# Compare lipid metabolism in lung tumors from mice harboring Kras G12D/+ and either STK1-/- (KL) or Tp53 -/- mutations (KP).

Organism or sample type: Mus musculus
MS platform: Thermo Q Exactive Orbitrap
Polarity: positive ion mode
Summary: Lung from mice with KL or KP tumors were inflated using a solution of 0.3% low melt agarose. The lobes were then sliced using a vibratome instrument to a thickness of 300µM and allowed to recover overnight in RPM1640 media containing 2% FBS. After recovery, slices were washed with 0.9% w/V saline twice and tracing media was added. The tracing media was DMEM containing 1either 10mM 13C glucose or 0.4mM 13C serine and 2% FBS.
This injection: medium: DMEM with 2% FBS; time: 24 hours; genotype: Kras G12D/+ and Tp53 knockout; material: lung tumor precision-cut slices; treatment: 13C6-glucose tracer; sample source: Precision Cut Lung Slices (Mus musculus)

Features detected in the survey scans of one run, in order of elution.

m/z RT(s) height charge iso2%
763.753 831 1.1e6 - -
758.736 831 7.9e5 - -
645.545 832 8.1e6 1 15
740.676 832 5.0e6 1 30
672.629 832 4.3e6 1 22
654.618 832 3.0e6 1 22
667.527 832 3.0e6 1 -
755.727 832 1.9e6 1 -
750.709 832 1.8e6 - -
599.503 832 2.9e6 - -
772.273 832 2.5e6 1 40
952.823 832 2.4e6 - -
880.736 832 1.2e6 - -
670.537 832 8.8e5 - -
712.587 832 8.0e5 - -
894.704 833 3.9e6 - -
952.744 833 3.0e6 - -
648.555 833 2.6e6 1 -
622.568 833 2.5e6 - -
585.524 833 2.2e6 1 -
576.506 833 1.9e6 - -
774.636 833 1.7e6 1 -
752.715 833 1.3e6 - -
1710.478 833 9.5e5 - -
859.795 833 3.4e6 - -
625.517 833 3.0e6 - -
740.640 833 1.4e6 - -
761.746 833 1.0e6 - -
936.877 833 8.5e5 - -
914.792 834 2.4e6 1 -
875.701 834 1.2e6 1 -
953.827 834 9.9e5 - -
929.757 834 6.6e6 1 -
871.690 834 6.5e6 - -
893.700 834 5.7e6 - -
640.578 834 3.1e6 - -
568.529 834 1.3e6 1 -
967.715 834 1.1e6 - -
606.544 835 8.3e6 1 14
858.791 835 5.8e6 - -
670.577 835 2.6e6 1 -
631.622 835 1.3e6 - -
860.797 835 1.2e6 - -
646.537 835 1.1e6 - -
623.571 835 1.0e6 - -
837.765 835 1.0e6 - -
866.724 835 9.8e5 - -
600.556 835 8.1e5 - -
624.555 835 7.9e5 - -
902.781 835 2.7e6 1 -
643.527 835 1.9e6 - -
565.519 835 1.5e6 1 -
896.637 835 1.2e6 - -
758.605 836 4.0e6 1 13
806.717 836 2.0e6 - -
931.763 836 1.6e6 - -
621.546 836 1.4e6 1 -
761.581 836 1.1e6 - -
728.634 836 2.5e6 1 -
957.859 836 7.9e5 - -
928.825 837 2.5e6 - -
891.727 837 1.3e6 - -
916.797 837 9.2e5 - -
523.508 837 8.9e5 - -
644.531 837 8.5e5 - -
951.820 837 6.6e6 - -
561.524 837 5.6e6 1 -
836.760 837 4.3e6 - -
800.654 837 2.1e6 - -
942.694 837 2.1e6 1 -
830.663 837 1.3e6 1 -
938.852 837 9.2e5 - -
655.561 837 8.9e5 - -
831.714 837 8.2e5 - -
810.636 837 8.0e5 - -
616.602 838 7.2e6 1 15
945.705 838 1.1e6 - -
947.711 838 8.2e5 - -
579.535 838 6.7e6 1 8
776.653 838 3.8e6 1 19
670.611 838 2.5e6 1 -
822.754 838 2.2e6 1 -
945.731 838 1.7e6 - -
894.736 838 1.4e6 - -
939.820 838 8.2e5 - -
634.613 839 7.9e6 1 15
652.641 839 3.3e6 1 35
970.785 839 4.5e6 1 -
692.655 839 1.8e6 1 -
691.598 839 1.7e6 1 -
523.472 839 1.5e6 1 -
509.493 839 1.4e6 - -
658.662 839 9.6e5 - -
662.675 839 8.2e5 - -
834.679 840 7.6e6 1 16
799.748 840 1.7e6 - -
876.645 840 1.7e6 1 -
798.682 840 1.4e6 1 -
852.683 840 1.2e6 1 -
985.891 840 8.2e5 - -
